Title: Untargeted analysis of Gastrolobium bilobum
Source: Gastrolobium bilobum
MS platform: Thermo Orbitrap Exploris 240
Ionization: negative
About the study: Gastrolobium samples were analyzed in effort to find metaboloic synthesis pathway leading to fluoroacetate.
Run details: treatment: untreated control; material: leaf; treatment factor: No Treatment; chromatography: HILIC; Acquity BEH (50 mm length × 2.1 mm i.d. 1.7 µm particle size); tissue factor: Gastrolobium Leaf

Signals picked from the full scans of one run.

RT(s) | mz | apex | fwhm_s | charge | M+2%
127 | 393.0623 | 6.0e4 | 1 | - | -
127 | 243.0346 | 4.0e5 | 1 | - | -
127 | 188.9415 | 3.6e5 | 4 | - | -
127 | 209.0303 | 3.5e5 | 4 | - | -
127 | 245.9843 | 3.3e5 | 1 | - | -
127 | 249.9423 | 1.9e5 | 2 | - | -
127 | 186.9341 | 1.7e5 | 3 | - | -
127 | 254.0519 | 1.5e5 | 1 | - | -
127 | 267.9528 | 1.4e5 | 2 | - | -
127 | 175.9418 | 1.4e5 | 2 | - | -
127 | 68.0016 | 1.2e5 | 4 | - | -
127 | 571.1200 | 1.1e5 | 1 | - | -
127 | 227.0589 | 1.0e5 | 3 | - | -
127 | 57.9832 | 5.5e4 | 2 | - | -
128 | 367.1107 | 4.4e5 | 1 | - | -
128 | 238.0430 | 4.0e5 | 1 | - | -
128 | 385.1215 | 3.9e5 | 1 | - | -
128 | 301.9483 | 2.5e5 | 1 | - | -
128 | 274.9726 | 2.2e5 | 1 | - | -
128 | 438.1112 | 2.2e5 | 1 | - | -
128 | 185.9473 | 1.7e5 | 4 | - | -
128 | 355.1109 | 1.2e5 | 1 | - | -
128 | 203.0675 | 9.5e4 | 1 | - | -
128 | 189.9402 | 9.0e4 | 3 | - | -
128 | 349.0363 | 7.2e4 | 2 | - | -
128 | 389.0579 | 7.0e4 | 2 | - | -
128 | 408.8807 | 5.7e4 | 2 | - | -
128 | 527.1562 | 3.9e5 | 1 | - | -
128 | 390.8704 | 3.4e5 | 6 | - | -
128 | 289.0402 | 2.8e5 | 1 | - | -
128 | 339.0371 | 1.2e5 | 1 | - | -
128 | 193.0263 | 1.2e5 | 1 | - | -
128 | 141.9365 | 8.4e4 | 2 | - | -
128 | 549.1385 | 3.1e5 | 1 | - | -
128 | 158.0207 | 2.3e5 | 1 | - | -
128 | 111.0088 | 1.3e5 | 1 | - | -
128 | 227.0543 | 8.5e4 | 6 | - | -
128 | 117.0194 | 7.9e4 | 4 | - | -
128 | 307.1009 | 4.8e5 | 1 | - | -
128 | 115.0150 | 2.3e5 | 1 | - | -
128 | 291.0696 | 1.0e5 | 1 | - | -
128 | 176.0445 | 2.6e5 | 1 | - | -
128 | 157.9313 | 1.4e5 | 2 | - | -
128 | 493.0739 | 1.1e5 | 2 | - | -
128 | 72.0092 | 1.0e5 | 1 | - | -
128 | 100.9336 | 1.3e5 | 2 | - | -
128 | 144.9235 | 1.1e5 | 2 | - | -
128 | 129.0194 | 5.1e5 | 4 | - | -
128 | 114.0197 | 2.3e5 | 1 | - | -
128 | 168.9711 | 1.1e5 | 1 | - | -
128 | 161.0456 | 9.1e4 | 1 | - | -
129 | 192.0594 | 3.7e5 | 5 | - | -
129 | 148.0333 | 8.6e4 | 5 | - | -
129 | 103.0037 | 5.6e4 | 2 | - | -
129 | 323.1095 | 1.6e5 | 2 | - | -
129 | 195.0332 | 8.2e4 | 3 | - | -
129 | 115.0037 | 8.1e4 | 2 | - | -
129 | 297.0316 | 4.9e5 | 1 | - | -
129 | 135.0299 | 1.9e5 | 4 | - | -
129 | 301.0555 | 1.9e5 | 1 | - | -
129 | 483.1180 | 1.1e5 | 1 | - | -
129 | 473.1625 | 8.1e4 | 1 | - | -
129 | 245.0398 | 7.7e4 | 1 | - | -
129 | 200.0370 | 6.9e4 | 4 | - | -
129 | 449.0726 | 1.7e5 | 1 | - | -
129 | 186.9816 | 9.9e4 | 2 | - | -
129 | 517.0598 | 9.3e4 | 2 | - | -
129 | 339.9617 | 9.2e4 | 1 | - | -
129 | 167.0229 | 9.2e4 | 1 | - | -
129 | 99.0088 | 8.1e4 | 5 | - | -
129 | 251.0051 | 7.1e4 | 1 | - | -
129 | 194.0419 | 6.8e4 | 3 | - | -
129 | 353.0692 | 5.1e5 | 1 | 1 | -
129 | 439.1172 | 3.9e5 | 1 | 1 | -
129 | 404.0278 | 1.8e5 | 2 | - | -
129 | 87.0087 | 1.6e5 | 10 | - | -
129 | 281.9860 | 8.8e4 | 1 | - | -
129 | 239.0651 | 8.4e4 | 2 | - | -
129 | 393.0626 | 6.0e4 | 3 | - | -
129 | 317.0193 | 5.6e4 | 1 | - | -
129 | 603.1082 | 5.1e4 | 1 | - | -
129 | 363.0245 | 3.3e5 | 1 | - | -
129 | 507.1045 | 1.2e5 | 1 | - | -
129 | 273.0202 | 8.3e4 | 2 | - | -
129 | 593.1527 | 6.2e4 | 1 | - | -
129 | 317.9798 | 2.3e5 | 2 | - | -
129 | 269.9798 | 1.0e5 | 2 | - | -
129 | 333.0416 | 6.9e4 | 5 | - | -
129 | 101.0244 | 6.4e4 | 5 | - | -
129 | 408.8808 | 5.1e4 | 4 | - | -
130 | 375.0520 | 2.8e5 | 2 | - | -
130 | 328.1240 | 6.4e4 | 1 | - | -
130 | 391.8711 | 1.1e5 | 5 | - | -
130 | 476.0986 | 8.5e4 | 1 | - | -
130 | 306.1420 | 8.5e4 | 1 | - | -
130 | 431.0120 | 7.2e4 | 2 | - | -
130 | 57.9757 | 5.0e4 | 2 | - | -
130 | 300.0814 | 5.1e5 | 1 | 1 | -
130 | 174.0884 | 3.7e5 | 1 | - | -
130 | 128.0353 | 3.4e5 | 1 | - | -
130 | 322.0634 | 2.7e5 | 1 | - | -
130 | 116.9285 | 1.0e5 | 3 | - | -
130 | 237.0839 | 5.9e4 | 1 | - | -
130 | 454.1172 | 5.3e4 | 1 | - | -
130 | 338.1096 | 5.0e4 | 1 | - | -
130 | 286.9739 | 2.5e5 | 1 | - | -
130 | 214.0332 | 1.8e5 | 1 | - | -
130 | 337.0631 | 1.8e5 | 1 | - | -
130 | 102.0560 | 1.5e5 | 1 | - | -
130 | 344.0825 | 7.0e4 | 1 | - | -
130 | 331.9841 | 4.7e4 | 2 | - | -
130 | 236.0151 | 1.3e5 | 1 | - | -
130 | 332.0189 | 1.3e5 | 1 | - | -
130 | 68.9957 | 7.3e4 | 1 | - | -
130 | 305.0491 | 6.0e4 | 1 | - | -
130 | 179.0512 | 5.5e4 | 2 | - | -
130 | 486.0540 | 5.4e4 | 1 | - | -
130 | 194.9887 | 5.1e4 | 4 | - | -
130 | 242.0518 | 2.7e5 | 1 | - | -
130 | 293.0490 | 2.4e5 | 1 | - | -
130 | 217.0298 | 1.4e5 | 1 | - | -
130 | 231.0234 | 1.3e5 | 1 | - | -
130 | 231.9437 | 1.1e5 | 2 | - | -
130 | 343.0458 | 6.9e4 | 1 | - | -
130 | 234.9348 | 4.9e4 | 2 | - | -
130 | 215.0327 | 4.1e5 | 1 | - | -
130 | 371.1195 | 1.7e5 | 1 | - | -
130 | 141.9364 | 4.9e4 | 2 | - | -
131 | 230.9711 | 1.1e5 | 5 | - | -
131 | 105.0193 | 8.1e4 | 4 | - | -
131 | 421.0567 | 1.0e5 | 2 | - | -
131 | 273.9790 | 6.6e4 | 3 | - | -
131 | 193.0603 | 6.4e4 | 2 | - | -
131 | 267.0211 | 2.9e5 | 2 | - | -
131 | 276.9764 | 7.8e4 | 1 | - | -
131 | 216.0238 | 4.4e5 | 2 | - | -
131 | 345.0916 | 5.5e4 | 2 | - | -
131 | 75.0087 | 1.6e5 | 19 | - | -
131 | 269.0879 | 2.3e5 | 1 | - | -
131 | 332.0838 | 2.0e5 | 1 | - | -
131 | 401.1422 | 1.1e5 | 1 | - | -
131 | 68.9959 | 1.1e5 | 1 | - | -
131 | 305.0122 | 9.9e4 | 1 | - | -
131 | 237.0616 | 1.2e5 | 7 | - | -
131 | 305.0643 | 1.2e5 | 1 | - | -
131 | 335.0084 | 9.6e4 | 3 | - | -
131 | 402.9962 | 5.1e4 | 2 | - | -
131 | 189.9402 | 4.8e4 | 1 | - | -
132 | 377.0858 | 1.1e5 | 1 | - | -
132 | 383.0811 | 1.1e5 | 1 | - | -
132 | 226.9964 | 6.0e4 | 6 | - | -
132 | 168.9894 | 5.8e4 | 2 | - | -
132 | 455.1020 | 5.0e4 | 2 | - | -
132 | 387.1146 | 3.0e5 | 1 | 1 | -
132 | 404.1044 | 1.5e5 | 1 | - | -
132 | 473.1625 | 6.6e4 | 2 | - | -
132 | 89.0244 | 5.4e5 | 3 | - | -
132 | 182.9994 | 8.3e4 | 1 | - | -
132 | 201.1356 | 6.5e4 | 1 | - | -
132 | 190.8425 | 6.0e4 | 4 | - | -
132 | 142.9817 | 4.8e4 | 1 | - | -
132 | 68.9957 | 8.8e4 | 1 | - | -
132 | 171.0065 | 8.6e4 | 1 | - | -
132 | 300.9202 | 6.6e4 | 2 | - | -
132 | 135.0425 | 5.1e4 | 2 | - | -
132 | 238.8700 | 4.8e4 | 5 | - | -
132 | 401.1297 | 1.9e5 | 1 | - | -
132 | 418.1202 | 1.5e5 | 1 | - | -
132 | 469.1173 | 8.9e4 | 1 | - | -
132 | 182.9777 | 8.8e4 | 2 | - | -
132 | 391.1011 | 5.5e4 | 1 | - | -
132 | 355.1245 | 5.3e4 | 1 | - | -
132 | 96.9696 | 4.9e4 | 2 | - | -
133 | 420.0139 | 5.7e4 | 1 | - | -
133 | 291.0471 | 7.1e4 | 1 | - | -
133 | 320.0157 | 6.0e4 | 1 | - | -
133 | 484.0793 | 5.2e4 | 2 | - | -
133 | 158.0459 | 1.8e5 | 1 | - | -
133 | 240.8708 | 6.0e4 | 2 | - | -
133 | 202.0357 | 1.6e5 | 2 | - | -
133 | 525.1211 | 1.6e5 | 1 | - | -
133 | 361.9819 | 9.8e4 | 1 | - | -
133 | 416.0923 | 9.6e4 | 3 | - | -
133 | 292.0053 | 8.2e4 | 1 | - | -
133 | 182.9771 | 7.7e4 | 1 | - | -
133 | 352.0262 | 7.2e4 | 2 | - | -
133 | 248.9219 | 6.9e4 | 2 | - | -
133 | 398.0317 | 6.8e4 | 2 | - | -
133 | 429.9692 | 5.4e4 | 2 | - | -
133 | 330.0444 | 4.9e5 | 1 | 1 | -
133 | 299.9192 | 4.2e5 | 7 | - | -
133 | 68.9959 | 1.1e5 | 2 | - | -
133 | 547.1031 | 9.3e4 | 1 | - | -
133 | 218.0670 | 8.4e4 | 1 | - | -
133 | 254.0154 | 6.8e4 | 2 | - | -
133 | 347.0345 | 1.1e5 | 1 | - | -
133 | 157.9314 | 4.8e4 | 2 | - | -
133 | 317.0548 | 4.7e5 | 1 | - | -
133 | 243.0180 | 3.1e5 | 2 | 1 | -
133 | 356.9792 | 5.5e4 | 2 | - | -
134 | 406.1203 | 2.6e5 | 1 | 1 | -
134 | 379.1014 | 2.0e5 | 1 | - | -
134 | 457.1177 | 9.6e4 | 1 | - | -
134 | 250.0181 | 5.9e4 | 5 | - | -
134 | 343.1247 | 1.4e5 | 1 | - | -
134 | 389.1303 | 3.3e5 | 1 | 1 | -
134 | 259.0436 | 1.4e5 | 3 | - | -
134 | 182.9777 | 9.3e4 | 3 | - | -
134 | 129.9364 | 6.6e4 | 6 | - | -
134 | 381.0983 | 6.0e4 | 2 | - | -
134 | 197.9631 | 2.7e5 | 3 | - | -
134 | 276.0337 | 2.6e5 | 5 | - | -
134 | 258.9159 | 1.3e5 | 4 | - | -
134 | 180.9730 | 1.1e5 | 5 | - | -
134 | 367.9066 | 1.1e5 | 3 | - | -
134 | 129.9758 | 1.7e5 | 3 | - | -
134 | 248.9605 | 1.4e5 | 3 | - | -
134 | 316.9480 | 9.7e4 | 3 | - | -
134 | 394.8908 | 9.4e4 | 3 | - | -
134 | 247.9601 | 6.6e4 | 3 | - | -
134 | 188.9331 | 5.4e4 | 3 | - | -
134 | 170.8708 | 5.5e4 | 2 | - | -
135 | 335.0597 | 3.3e5 | 1 | - | -
135 | 403.0472 | 7.8e4 | 1 | - | -
135 | 352.0498 | 6.9e4 | 1 | - | -
135 | 366.9975 | 9.2e4 | 1 | - | -
135 | 98.9068 | 8.4e4 | 5 | - | -
135 | 404.1046 | 1.2e5 | 1 | - | -
135 | 377.0858 | 9.4e4 | 1 | - | -
135 | 387.1146 | 1.7e5 | 1 | - | -
135 | 68.9958 | 1.1e5 | 2 | - | -
135 | 180.8997 | 8.1e4 | 2 | - | -
135 | 235.9261 | 7.8e4 | 3 | - | -
135 | 91.0003 | 3.5e5 | 4 | - | -
135 | 187.1200 | 2.0e5 | 1 | - | -
135 | 328.9039 | 7.5e4 | 2 | - | -
135 | 260.9164 | 6.7e4 | 3 | - | -
135 | 401.1303 | 1.7e5 | 1 | - | -
135 | 418.1204 | 1.7e5 | 1 | - | -
135 | 469.1178 | 6.5e4 | 1 | - | -
135 | 255.1076 | 5.0e4 | 1 | - | -
135 | 355.1247 | 4.9e4 | 1 | - | -
136 | 391.1015 | 7.6e4 | 1 | - | -
136 | 326.9034 | 1.2e5 | 3 | - | -
136 | 68.9959 | 1.1e5 | 2 | - | -
136 | 229.0090 | 4.8e4 | 3 | - | -
136 | 332.8692 | 5.2e4 | 1 | - | -
136 | 161.0455 | 5.0e4 | 5 | - | -
136 | 96.0203 | 5.0e4 | 3 | - | -
136 | 248.9218 | 2.2e5 | 1 | - | -
136 | 305.0492 | 6.7e4 | 3 | - | -
136 | 266.8822 | 5.1e4 | 1 | - | -
136 | 305.8851 | 1.0e5 | 2 | - | -
136 | 189.9403 | 7.9e4 | 3 | - | -
136 | 142.9446 | 5.7e4 | 3 | - | -
136 | 112.0152 | 5.1e4 | 6 | - | -
137 | 209.0303 | 1.5e5 | 2 | - | -
137 | 251.9892 | 1.2e5 | 2 | - | -
137 | 267.9529 | 1.2e5 | 2 | - | -
137 | 307.0436 | 9.7e4 | 2 | - | -
137 | 230.9408 | 7.8e4 | 2 | - | -
137 | 272.9581 | 7.0e4 | 2 | - | -
137 | 111.0087 | 5.1e4 | 2 | - | -
137 | 314.9055 | 4.6e5 | 2 | - | -
137 | 196.8946 | 2.0e5 | 3 | - | -
137 | 249.9423 | 1.6e5 | 2 | - | -
137 | 434.8642 | 1.2e5 | 2 | - | -
137 | 143.9520 | 1.0e5 | 2 | - | -
137 | 331.9477 | 8.1e4 | 1 | - | -
137 | 224.8035 | 7.8e4 | 3 | - | -
137 | 277.0331 | 7.1e4 | 2 | - | -
137 | 141.9364 | 7.0e4 | 3 | - | -
137 | 233.1505 | 5.5e4 | 1 | - | -
137 | 89.0244 | 5.0e5 | 1 | - | -
137 | 230.0071 | 3.8e5 | 1 | - | -
137 | 289.0331 | 3.4e5 | 2 | - | -
137 | 288.9966 | 2.8e5 | 1 | - | -
137 | 263.0174 | 1.3e5 | 1 | - | -
137 | 307.0071 | 1.2e5 | 1 | - | -
137 | 331.9842 | 1.0e5 | 1 | - | -
137 | 408.8809 | 8.9e4 | 2 | - | -
137 | 198.9179 | 8.1e4 | 2 | - | -
137 | 283.9031 | 7.3e4 | 1 | - | -
137 | 230.9914 | 7.2e4 | 2 | - | -
137 | 387.8461 | 6.9e4 | 1 | - | -
137 | 392.8709 | 6.4e4 | 2 | - | -
137 | 412.8823 | 3.5e5 | 1 | - | -
137 | 188.9415 | 2.8e5 | 2 | - | -
137 | 346.9783 | 1.1e5 | 4 | - | -
137 | 532.8407 | 1.1e5 | 1 | - | -
137 | 335.8746 | 1.1e5 | 1 | - | -
137 | 138.8601 | 8.7e4 | 3 | - | -
137 | 207.0146 | 8.3e4 | 1 | - | -
137 | 230.7662 | 5.9e4 | 1 | - | -
137 | 78.9591 | 5.8e4 | 2 | - | -
137 | 289.8692 | 5.2e4 | 1 | - | -
137 | 157.8720 | 5.0e4 | 6 | - | -
137 | 226.8013 | 4.7e4 | 4 | - | -
137 | 210.9625 | 4.6e5 | 1 | - | -
137 | 142.9751 | 1.6e5 | 2 | - | -
137 | 203.9367 | 1.0e5 | 3 | - | -
137 | 390.9004 | 9.1e4 | 1 | - | -
137 | 238.8979 | 8.4e4 | 1 | - | -
137 | 155.8742 | 8.1e4 | 5 | - | -
137 | 360.0339 | 7.0e4 | 1 | - | -
137 | 196.9508 | 5.9e4 | 1 | - | -
137 | 456.8463 | 5.2e4 | 2 | - | -
137 | 564.7786 | 5.1e4 | 2 | - | -
137 | 136.8631 | 4.7e5 | 5 | - | -
137 | 159.9653 | 2.1e5 | 2 | - | -
137 | 260.9594 | 1.6e5 | 2 | - | -
137 | 444.8197 | 1.1e5 | 2 | - | -
137 | 175.9418 | 9.3e4 | 2 | - | -
137 | 510.8593 | 6.9e4 | 1 | - | -
137 | 388.8759 | 6.8e4 | 4 | - | -
137 | 229.0229 | 6.7e4 | 3 | - | -
137 | 193.0262 | 5.8e4 | 2 | - | -
138 | 233.9360 | 3.7e5 | 3 | - | -
138 | 216.9285 | 3.0e5 | 3 | - | -
138 | 186.9341 | 1.2e5 | 3 | - | -
138 | 200.9864 | 8.3e4 | 2 | - | -
138 | 234.7613 | 7.4e4 | 1 | - | -
138 | 227.9369 | 5.0e4 | 1 | - | -
138 | 362.8754 | 5.7e5 | 4 | 1 | 9
138 | 390.8704 | 5.5e5 | 2 | 1 | -
138 | 336.8875 | 1.8e5 | 2 | - | -
138 | 196.9762 | 1.4e5 | 2 | - | -
138 | 346.8428 | 7.9e4 | 2 | - | -
138 | 189.9457 | 6.2e4 | 2 | - | -
138 | 173.0091 | 5.2e4 | 3 | - | -
138 | 185.9474 | 1.3e5 | 3 | - | -
138 | 157.9315 | 8.5e4 | 3 | - | -
138 | 182.9777 | 7.2e4 | 1 | - | -
138 | 175.0612 | 7.2e4 | 3 | - | -
138 | 360.8809 | 7.0e4 | 4 | - | -
138 | 161.8846 | 5.5e4 | 3 | - | -
138 | 164.9570 | 2.0e5 | 4 | - | -
138 | 294.8714 | 1.1e5 | 3 | - | -
138 | 284.9158 | 1.1e5 | 3 | - | -
138 | 466.8018 | 6.6e4 | 2 | - | -
138 | 234.9350 | 6.3e4 | 2 | - | -
138 | 68.9958 | 1.0e5 | 1 | - | -
138 | 368.8245 | 4.8e4 | 2 | - | -
138 | 254.0518 | 1.5e5 | 2 | - | -
138 | 232.9449 | 5.9e4 | 2 | - | -
138 | 264.8819 | 9.8e4 | 2 | - | -
138 | 316.8533 | 8.3e4 | 3 | - | -
138 | 220.9624 | 6.5e4 | 4 | - | -
138 | 344.9791 | 6.5e4 | 9 | - | -
138 | 332.8695 | 5.1e4 | 2 | - | -
139 | 159.8868 | 6.6e4 | 5 | - | -
139 | 297.9849 | 6.1e4 | 3 | - | -
139 | 254.0154 | 6.1e4 | 2 | - | -
139 | 82.9719 | 5.6e4 | 17 | - | -
139 | 252.0391 | 8.9e4 | 1 | - | -
139 | 226.9963 | 7.9e4 | 2 | - | -
139 | 227.0601 | 6.7e4 | 4 | - | -
139 | 168.9894 | 4.8e4 | 4 | - | -
139 | 296.9815 | 5.5e5 | 4 | - | -
139 | 333.0592 | 8.9e4 | 1 | - | -
139 | 198.8948 | 6.7e4 | 4 | - | -
139 | 242.9000 | 5.0e4 | 2 | - | -
139 | 146.9660 | 1.4e5 | 1 | - | -
139 | 375.0522 | 1.1e5 | 2 | - | -
139 | 218.9653 | 1.7e5 | 4 | - | -
139 | 203.0198 | 1.2e5 | 1 | - | -
139 | 274.0213 | 5.5e4 | 1 | - | -
140 | 68.9959 | 1.0e5 | 2 | - | -
140 | 255.9873 | 8.5e4 | 3 | - | -
140 | 258.9158 | 7.7e4 | 2 | - | -
140 | 260.9164 | 6.5e4 | 2 | - | -
140 | 161.0456 | 6.0e4 | 3 | - | -
140 | 248.9592 | 5.1e4 | 3 | - | -
140 | 182.9777 | 1.1e5 | 2 | - | -
140 | 251.9606 | 1.6e5 | 1 | - | -
140 | 253.9584 | 9.7e4 | 1 | - | -
140 | 228.9792 | 5.8e4 | 1 | - | -
140 | 72.9933 | 5.4e4 | 2 | - | -
140 | 149.0455 | 3.3e5 | 2 | - | -
140 | 293.0633 | 9.6e4 | 1 | - | -
140 | 271.0813 | 2.0e5 | 1 | - | -
140 | 219.0147 | 5.2e4 | 4 | - | -
140 | 99.0088 | 4.9e4 | 2 | - | -
140 | 132.9918 | 5.5e5 | 13 | - | -
140 | 129.0193 | 1.6e5 | 4 | - | -
140 | 445.1931 | 1.2e5 | 1 | - | -
140 | 163.0612 | 1.1e5 | 2 | - | -
140 | 222.0497 | 8.8e4 | 2 | - | -
140 | 194.0671 | 7.3e4 | 1 | - | -
140 | 347.2162 | 3.9e5 | 1 | - | -
140 | 393.2217 | 2.9e5 | 1 | 1 | -
140 | 567.3331 | 2.5e5 | 1 | 1 | -
140 | 319.0346 | 1.7e5 | 1 | - | -
140 | 174.1015 | 1.7e5 | 1 | - | -
140 | 219.1098 | 1.6e5 | 1 | - | -
140 | 369.1980 | 1.3e5 | 1 | - | -
140 | 135.0299 | 1.1e5 | 2 | - | -
140 | 180.9732 | 1.0e5 | 2 | - | -
140 | 156.0779 | 8.9e4 | 1 | - | -
140 | 521.3272 | 8.4e4 | 1 | - | -
